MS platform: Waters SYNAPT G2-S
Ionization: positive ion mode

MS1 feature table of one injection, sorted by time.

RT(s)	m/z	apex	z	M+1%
537	323.1950	1.5e3	-	-
537	640.3346	1.2e3	-	-
537	325.2104	1.1e3	-	-
537	195.1115	1.1e3	-	-
541	241.1176	4.0e3	-	-
541	297.2157	1.9e3	-	-
541	696.3581	1.6e3	-	-
545	194.1173	3.0e3	-	-
545	159.0765	3.0e3	-	-
545	429.0865	1.6e3	-	-
550	550.2450	1.9e3	-	-
550	249.1075	1.6e3	-	-
550	224.0917	1.2e3	-	-
550	280.1893	1.2e3	-	-
554	187.1440	2.7e3	-	-
554	626.3267	1.9e3	-	-
554	163.0755	1.4e3	-	-
554	506.2740	1.3e3	-	-
554	468.3861	1.1e3	-	-
557	528.2627	4.7e3	1	30
557	415.0340	2.4e3	-	-
557	566.2188	2.2e3	1	48
557	511.2381	2.0e3	1	39
557	397.1462	1.9e3	-	-
557	209.1652	1.5e3	-	-
557	309.1866	1.2e3	-	-
557	486.5001	1.2e3	-	-
557	237.1581	1.2e3	-	-
557	569.2888	1.1e3	-	-
557	381.1726	1.1e3	-	-
557	228.1034	1.1e3	-	-
562	124.9646	1.5e3	-	-
562	794.3980	1.2e3	-	-
562	307.1282	1.1e3	-	-
566	738.3605	1.9e3	1	64
566	739.3562	1.8e3	-	-
566	352.1369	1.5e3	-	-
566	369.1637	1.5e3	-	-
566	269.1488	1.3e3	-	-
566	283.1644	1.2e3	-	-
566	307.2005	1.2e3	-	-
571	200.1277	1.4e3	-	-
571	322.2111	1.2e3	-	-
571	476.2020	1.2e3	-	-
574	625.3258	3.8e3	-	-
574	663.2820	2.9e3	1	51
574	375.0965	2.9e3	1	28
574	313.1384	2.2e3	-	-
574	351.0921	2.1e3	-	-
574	647.3071	2.0e3	1	45
574	416.0344	1.1e3	-	-
579	162.1124	8.0e3	-	-
579	258.1093	3.0e3	-	-
579	236.1484	2.2e3	-	-
579	621.2815	2.1e3	-	-
579	295.1279	1.5e3	-	-
579	335.1213	1.4e3	-	-
579	104.1073	1.4e3	-	-
579	296.1112	1.3e3	-	-
579	228.1002	1.1e3	-	-
579	369.1055	1.1e3	-	-
579	800.2466	1.1e3	-	-
579	152.1070	1.1e3	-	-
579	669.3507	1.1e3	-	-
583	341.0155	2.7e3	-	-
583	720.3506	1.3e3	-	-
583	226.1066	1.2e3	-	-
583	760.3442	1.2e3	-	-
586	284.1095	1.8e3	-	-
586	294.2050	1.3e3	-	-
586	255.1334	1.2e3	-	-
591	637.2549	2.5e3	-	-
591	145.0975	2.1e3	-	-
591	210.1566	1.5e3	-	-
591	209.1734	1.3e3	-	-
591	839.4312	1.2e3	-	-
595	599.2994	4.7e3	-	-
595	374.9974	1.6e3	-	-
595	795.3822	1.5e3	1	76
595	697.3464	1.1e3	-	-
600	326.2271	4.1e3	-	-
600	359.1227	2.1e3	-	-
600	838.4355	1.4e3	-	-
600	812.4014	1.2e3	-	-
600	640.3292	1.2e3	-	-
600	719.3460	1.1e3	-	-
603	282.0489	4.0e3	-	-
603	809.3995	1.8e3	-	-
603	626.3118	1.7e3	-	-
603	735.3204	1.6e3	-	-
603	742.3694	1.4e3	-	-
603	446.1324	1.3e3	-	-
603	694.3426	1.1e3	-	-
608	600.3020	1.7e3	-	-
608	195.1565	1.4e3	-	-
608	780.3889	1.3e3	-	-
608	763.3559	1.2e3	-	-
608	102.0917	1.1e3	-	-
612	692.3185	1.8e3	-	-
612	724.3475	1.6e3	-	-
612	581.2895	1.6e3	-	-
612	245.0265	1.4e3	-	-
612	614.3022	1.3e3	-	-
612	710.2008	1.1e3	-	-
616	281.0478	1.9e4	-	-
616	297.0208	7.6e3	1	24
616	315.1289	3.5e3	-	-
616	401.0701	2.5e3	-	-
616	734.3183	2.2e3	-	-
616	718.3432	2.0e3	-	-
616	399.0335	1.9e3	-	-
616	239.0005	1.7e3	-	-
616	789.3766	1.3e3	-	-
616	582.2715	1.3e3	-	-
616	529.2462	1.2e3	-	-
621	263.0367	8.9e3	1	23
621	244.1062	2.2e3	-	-
621	351.0887	2.0e3	-	-
621	708.2901	1.9e3	-	-
621	110.0716	1.6e3	-	-
621	501.2621	1.3e3	-	-
621	795.3946	1.3e3	-	-
621	566.2499	1.1e3	-	-
624	243.1080	5.8e3	-	-
624	670.3358	4.6e3	1	53
624	226.0817	2.5e3	-	-
624	283.0457	2.3e3	-	-
624	151.0503	1.9e3	-	-
624	383.0596	1.8e3	-	-
624	523.2454	1.8e3	-	-
624	685.3340	1.4e3	-	-
624	225.0968	1.3e3	-	-
624	636.2840	1.2e3	-	-
624	825.3958	1.2e3	-	-
624	780.3801	1.1e3	-	-
624	693.3202	1.1e3	-	-
629	161.0242	1.6e3	-	-
629	245.1113	1.4e3	-	-
629	357.0660	1.3e3	-	-
633	226.1795	1.1e4	1	16
633	209.1534	7.3e3	-	-
633	279.0103	1.9e3	-	-
633	359.0237	1.6e3	-	-
633	781.3780	1.3e3	-	-
633	779.3287	1.3e3	-	-
633	170.0810	1.2e3	-	-
633	160.1332	1.1e3	-	-
638	240.2314	5.2e3	-	-
638	708.2982	1.7e3	-	-
638	702.3375	1.4e3	-	-
638	653.3099	1.4e3	-	-
638	787.4006	1.3e3	-	-
638	371.3246	1.2e3	-	-
638	600.2828	1.1e3	-	-
638	672.3238	1.1e3	-	-
638	810.3887	1.1e3	-	-
638	537.1624	1.1e3	-	-
641	205.0341	1.4e4	-	-
641	145.0607	7.7e3	-	-
641	180.9979	6.6e3	-	-
641	258.1090	5.9e3	-	-
641	696.3613	5.0e3	1	42
641	162.9877	4.7e3	-	-
641	140.9670	3.6e3	-	-
641	310.1999	3.1e3	-	-
641	155.9779	2.8e3	-	-
641	307.0473	2.8e3	-	-
641	244.0925	2.6e3	-	-
641	173.9882	2.6e3	-	-
641	184.9930	2.3e3	-	-
641	104.1077	2.3e3	-	-
641	219.0497	2.1e3	-	-
641	763.2138	1.9e3	-	-
641	207.0319	1.7e3	-	-
641	130.0501	1.6e3	-	-
641	613.1777	1.4e3	-	-
641	546.2702	1.3e3	-	-
641	764.3566	1.2e3	-	-
641	652.3207	1.1e3	-	-
645	293.0964	4.3e3	-	-
645	160.0603	1.8e3	-	-
645	400.2153	1.5e3	-	-
650	723.3580	1.5e3	-	-
650	250.1280	1.5e3	-	-
653	282.1532	1.4e3	-	-
653	105.9541	1.4e3	-	-
658	741.3720	4.4e3	1	51
658	310.1476	3.1e3	-	-
658	356.1892	2.3e3	-	-
658	103.9559	2.2e3	-	-
658	194.8860	1.9e3	-	-
658	154.0863	1.6e3	-	-
658	654.3218	1.5e3	-	-
658	327.1992	1.4e3	-	-
658	742.3593	1.3e3	-	-
658	796.3735	1.2e3	-	-
662	156.9618	1.5e4	-	-
662	170.9773	7.1e3	1	9
662	426.0455	6.8e3	-	-
662	394.1253	5.5e3	-	-
